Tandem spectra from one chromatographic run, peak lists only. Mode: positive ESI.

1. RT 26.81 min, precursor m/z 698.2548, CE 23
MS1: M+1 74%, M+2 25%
(76.965 30)|(78.949 33)|(88.978 32)|(123.945 39)|(221.084 61)|(239.095 70)|(295.104 82)|(342.203 41)|(369.122 100)|(394.847 35)|(598.062 39)

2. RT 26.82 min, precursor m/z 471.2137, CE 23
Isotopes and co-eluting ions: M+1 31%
(89.027 5)|(332.862 5)|(363.228 5)|(451.951 6)|(471.214 100)

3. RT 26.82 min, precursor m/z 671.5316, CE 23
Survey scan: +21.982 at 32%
(71.971 39)|(100.109 45)|(102.072 35)|(153.897 38)|(438.422 43)|(610.516 73)|(618.486 57)|(636.496 67)|(654.506 100)

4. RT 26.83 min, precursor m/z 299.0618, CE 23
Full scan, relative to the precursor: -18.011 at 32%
(136.980 26)|(169.913 31)|(170.184 31)|(176.809 29)|(225.128 100)|(284.763 27)|(299.063 69)

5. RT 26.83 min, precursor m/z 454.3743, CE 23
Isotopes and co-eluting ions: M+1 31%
(133.086 100)|(136.023 74)|(146.959 70)|(173.823 73)|(189.902 64)|(287.790 68)|(437.348 66)

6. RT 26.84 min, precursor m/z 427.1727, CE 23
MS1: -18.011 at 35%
(94.980 6)|(148.999 5)|(324.326 8)|(427.173 100)

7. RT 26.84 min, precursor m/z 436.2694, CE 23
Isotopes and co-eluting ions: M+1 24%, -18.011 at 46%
(75.992 87)|(102.971 93)|(240.166 91)|(248.777 79)|(256.218 95)|(413.758 100)

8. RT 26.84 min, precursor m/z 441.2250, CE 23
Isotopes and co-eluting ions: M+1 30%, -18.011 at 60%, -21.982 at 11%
(52.966 2)|(195.843 2)|(300.916 1)|(351.159 2)|(375.855 2)|(402.953 2)|(441.224 100)

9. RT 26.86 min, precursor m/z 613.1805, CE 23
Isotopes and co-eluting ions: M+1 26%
(74.048 25)|(79.001 26)|(89.091 24)|(95.894 22)|(181.150 29)|(188.928 26)|(296.712 27)|(297.819 28)|(307.022 28)|(356.071 63)|(357.068 74)|(358.068 100)|(434.408 27)|(613.180 32)

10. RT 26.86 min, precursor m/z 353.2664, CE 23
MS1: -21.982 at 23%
(53.913 4)|(72.014 4)|(72.030 4)|(132.038 4)|(182.227 5)|(209.022 4)|(264.927 4)|(353.267 100)

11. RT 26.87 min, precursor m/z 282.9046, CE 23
(52.930 100)|(155.937 98)

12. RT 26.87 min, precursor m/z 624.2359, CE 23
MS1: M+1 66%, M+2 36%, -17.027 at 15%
(167.186 66)|(221.084 100)|(239.095 95)|(602.897 67)

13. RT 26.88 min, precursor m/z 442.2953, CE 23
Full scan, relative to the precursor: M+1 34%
(85.965 38)|(125.929 38)|(140.057 34)|(157.949 42)|(263.204 45)|(308.705 40)|(442.301 100)

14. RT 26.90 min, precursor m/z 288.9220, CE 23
(73.010 39)|(90.977 91)|(119.020 37)|(220.934 100)|(256.264 55)|(275.070 35)|(285.011 33)

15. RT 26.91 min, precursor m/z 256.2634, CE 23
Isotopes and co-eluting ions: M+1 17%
(256.263 100)

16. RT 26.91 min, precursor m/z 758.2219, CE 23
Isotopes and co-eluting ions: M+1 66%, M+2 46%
(149.045 13)|(167.056 15)|(184.074 14)|(221.085 13)|(225.043 13)|(239.095 21)|(281.051 38)|(295.104 10)|(299.062 100)|(320.067 5)|(341.019 15)|(347.065 5)|(355.070 56)|(359.028 30)|(415.036 47)|(429.089 66)|(503.107 62)|(758.224 7)

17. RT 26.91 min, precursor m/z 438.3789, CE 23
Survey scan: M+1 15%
(50.273 57)|(61.127 60)|(70.994 52)|(77.532 48)|(197.450 55)|(197.518 55)|(202.066 87)|(220.670 67)|(239.149 100)|(262.472 50)

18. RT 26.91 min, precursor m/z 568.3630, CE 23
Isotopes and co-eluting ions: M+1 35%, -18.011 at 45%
(343.784 96)|(381.364 100)|(471.258 86)|(483.021 87)

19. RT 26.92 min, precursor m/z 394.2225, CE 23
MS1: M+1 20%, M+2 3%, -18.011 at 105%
(57.063 86)|(58.082 85)|(124.934 84)|(382.063 100)

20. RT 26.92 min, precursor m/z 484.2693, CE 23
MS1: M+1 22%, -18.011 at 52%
(133.086 14)|(136.140 9)|(163.193 10)|(181.120 10)|(222.950 11)|(434.126 10)|(467.357 18)|(472.820 10)|(484.275 100)

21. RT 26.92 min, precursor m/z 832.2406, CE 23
(106.874 5)|(156.984 6)|(176.177 6)|(221.085 14)|(239.095 18)|(281.051 13)|(299.061 28)|(355.070 100)|(359.028 10)|(415.036 10)|(429.089 10)|(505.448 7)|(687.220 6)|(755.170 7)

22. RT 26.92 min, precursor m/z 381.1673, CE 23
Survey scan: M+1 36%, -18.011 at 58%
(80.062 2)|(110.050 2)|(175.032 2)|(250.249 2)|(381.167 100)

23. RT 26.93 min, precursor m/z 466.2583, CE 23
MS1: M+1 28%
(65.048 92)|(124.121 93)|(145.178 86)|(178.142 100)|(305.358 100)|(344.102 86)

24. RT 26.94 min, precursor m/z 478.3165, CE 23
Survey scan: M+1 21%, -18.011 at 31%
(104.903 93)|(214.843 82)|(255.712 80)|(287.333 100)

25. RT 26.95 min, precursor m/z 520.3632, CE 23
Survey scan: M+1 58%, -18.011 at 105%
(101.863 78)|(173.883 100)|(298.939 73)|(379.033 81)|(401.767 77)

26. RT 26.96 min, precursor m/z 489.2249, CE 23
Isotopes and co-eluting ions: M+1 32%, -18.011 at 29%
(94.919 2)|(244.221 2)|(418.993 2)|(462.045 3)|(489.225 100)

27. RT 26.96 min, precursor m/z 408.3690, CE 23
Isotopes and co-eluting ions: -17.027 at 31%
(85.033 85)|(131.830 80)|(161.921 77)|(186.904 73)|(214.222 81)|(269.701 93)|(318.791 100)

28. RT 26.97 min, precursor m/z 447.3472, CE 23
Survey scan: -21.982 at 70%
(74.887 22)|(80.051 22)|(206.769 23)|(301.754 21)|(347.998 23)|(429.145 100)

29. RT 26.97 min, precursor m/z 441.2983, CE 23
(51.037 8)|(189.837 8)|(331.149 10)|(429.874 9)|(441.298 100)

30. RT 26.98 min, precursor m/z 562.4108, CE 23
(64.892 82)|(188.227 100)|(376.226 84)|(497.930 97)

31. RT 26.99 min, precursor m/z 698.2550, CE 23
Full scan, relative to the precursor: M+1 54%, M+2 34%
(87.927 34)|(149.108 35)|(221.084 100)|(239.095 58)|(295.102 82)|(343.226 31)|(344.324 33)|(369.122 61)|(381.836 34)

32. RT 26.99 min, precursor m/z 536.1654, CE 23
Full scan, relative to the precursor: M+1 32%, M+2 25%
(73.946 19)|(74.998 21)|(79.924 22)|(202.066 40)|(275.854 21)|(281.052 25)|(281.261 21)|(287.038 21)|(299.062 100)|(300.037 20)|(360.172 21)|(415.038 49)|(418.915 21)|(447.054 23)|(499.375 23)|(503.105 25)|(519.138 22)

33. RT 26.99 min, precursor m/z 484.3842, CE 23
(89.060 69)|(100.006 53)|(399.179 74)|(467.357 100)

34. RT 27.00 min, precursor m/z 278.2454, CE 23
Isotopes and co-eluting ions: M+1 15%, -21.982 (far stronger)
(80.948 7)|(136.113 4)|(154.048 5)|(211.181 4)|(219.992 4)|(261.100 5)|(278.246 100)

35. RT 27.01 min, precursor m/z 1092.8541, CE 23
(133.024 76)|(254.293 100)|(774.390 79)|(955.412 83)|(1022.621 78)|(1056.891 85)

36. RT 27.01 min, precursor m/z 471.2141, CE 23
(110.919 7)|(115.999 6)|(130.073 5)|(192.961 6)|(237.133 8)|(471.214 100)

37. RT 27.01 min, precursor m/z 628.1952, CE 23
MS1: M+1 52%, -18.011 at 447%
(76.982 86)|(145.965 94)|(207.755 100)|(215.950 78)|(256.160 72)|(415.252 84)|(523.602 86)|(548.242 74)

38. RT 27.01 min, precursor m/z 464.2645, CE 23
(161.080 90)|(216.056 87)|(339.893 100)|(340.908 100)|(349.248 86)

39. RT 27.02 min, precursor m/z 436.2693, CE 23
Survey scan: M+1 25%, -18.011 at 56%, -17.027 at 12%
(69.999 100)|(132.137 96)|(270.208 97)|(367.013 91)

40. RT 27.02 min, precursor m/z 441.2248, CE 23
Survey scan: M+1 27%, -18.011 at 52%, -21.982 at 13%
(71.912 1)|(91.981 1)|(190.881 1)|(225.204 1)|(376.314 1)|(441.225 100)

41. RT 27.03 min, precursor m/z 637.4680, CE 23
(155.005 90)|(155.014 71)|(155.861 82)|(159.986 88)|(175.113 83)|(354.918 100)|(512.276 88)

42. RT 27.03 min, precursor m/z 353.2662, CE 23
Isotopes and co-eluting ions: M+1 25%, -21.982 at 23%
(69.892 2)|(86.012 2)|(98.864 2)|(106.034 2)|(290.695 2)|(353.266 100)

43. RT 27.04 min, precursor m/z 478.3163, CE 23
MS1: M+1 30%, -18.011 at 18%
(51.017 70)|(72.033 67)|(181.189 100)|(214.842 70)

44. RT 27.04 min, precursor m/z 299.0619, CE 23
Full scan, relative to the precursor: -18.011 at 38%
(56.048 26)|(77.083 30)|(224.923 30)|(225.127 100)|(299.061 34)

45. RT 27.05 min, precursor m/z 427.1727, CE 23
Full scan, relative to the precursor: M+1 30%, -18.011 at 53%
(54.956 5)|(68.970 4)|(371.221 6)|(375.700 6)|(386.921 5)|(427.173 100)

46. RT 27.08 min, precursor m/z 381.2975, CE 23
(50.973 5)|(154.943 7)|(171.154 5)|(381.298 100)

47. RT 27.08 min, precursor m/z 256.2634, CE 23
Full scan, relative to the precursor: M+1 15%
(256.263 100)

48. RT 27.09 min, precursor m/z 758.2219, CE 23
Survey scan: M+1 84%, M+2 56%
(147.140 5)|(149.045 12)|(167.056 13)|(180.206 4)|(184.074 13)|(221.085 17)|(225.043 12)|(239.095 22)|(281.051 42)|(295.103 7)|(299.062 100)|(341.018 11)|(355.070 47)|(359.028 34)|(415.037 44)|(429.088 61)|(503.108 62)|(758.226 6)

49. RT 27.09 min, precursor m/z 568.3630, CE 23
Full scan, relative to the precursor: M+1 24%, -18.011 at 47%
(347.263 85)|(377.332 94)|(426.987 92)|(468.221 90)|(512.558 100)

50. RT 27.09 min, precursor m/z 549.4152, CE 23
(61.936 74)|(128.158 77)|(360.903 89)|(415.019 81)|(427.211 86)|(450.249 87)|(468.727 100)

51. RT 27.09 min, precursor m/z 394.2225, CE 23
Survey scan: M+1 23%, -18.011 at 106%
(61.929 81)|(70.001 77)|(87.987 86)|(101.086 89)|(176.868 100)|(218.192 77)|(281.027 88)

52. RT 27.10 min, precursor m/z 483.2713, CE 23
(53.990 68)|(54.984 100)|(60.918 69)|(65.047 68)|(85.101 67)|(90.947 70)|(137.178 84)|(276.331 78)|(398.893 78)|(420.910 74)|(429.229 81)|(477.843 81)

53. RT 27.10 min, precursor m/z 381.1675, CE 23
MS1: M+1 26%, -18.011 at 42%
(120.059 2)|(218.060 2)|(381.167 100)

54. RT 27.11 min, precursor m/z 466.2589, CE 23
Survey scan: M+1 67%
(101.097 73)|(107.013 88)|(147.155 86)|(157.191 86)|(249.795 83)|(282.132 85)|(334.967 100)|(379.920 83)|(381.258 77)|(382.862 88)|(398.133 83)|(418.827 81)

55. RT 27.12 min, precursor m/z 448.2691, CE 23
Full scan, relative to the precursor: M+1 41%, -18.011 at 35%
(79.111 70)|(233.825 78)|(368.215 76)|(430.149 100)|(436.225 71)|(439.330 74)

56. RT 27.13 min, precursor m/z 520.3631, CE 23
(57.072 82)|(205.938 77)|(241.190 84)|(299.063 90)|(497.445 74)|(510.196 100)

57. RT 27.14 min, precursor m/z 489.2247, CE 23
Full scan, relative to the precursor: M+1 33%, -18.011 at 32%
(56.018 2)|(62.968 2)|(88.978 3)|(229.106 2)|(281.062 2)|(337.906 2)|(433.250 2)|(485.803 2)|(489.225 100)

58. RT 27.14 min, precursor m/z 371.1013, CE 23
(52.894 16)|(59.010 17)|(67.038 16)|(115.970 17)|(214.139 15)|(285.010 25)|(305.316 19)|(355.070 100)

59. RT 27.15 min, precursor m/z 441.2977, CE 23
(56.923 7)|(86.039 8)|(185.921 8)|(375.885 8)|(441.297 100)

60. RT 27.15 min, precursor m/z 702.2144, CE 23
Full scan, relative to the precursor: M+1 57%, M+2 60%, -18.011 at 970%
(78.932 82)|(93.053 96)|(158.187 85)|(180.193 82)|(380.191 100)|(503.982 82)

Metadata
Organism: Homo sapiens
Acquired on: Thermo Orbitrap Exploris 240
Run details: treatment: mock infection; material: cultured fibroblast cells; strain: HFF-hTERT fibroblasts; time: 48 hours post infection; sample source: Primary human fibroblast cells (HFF)
Data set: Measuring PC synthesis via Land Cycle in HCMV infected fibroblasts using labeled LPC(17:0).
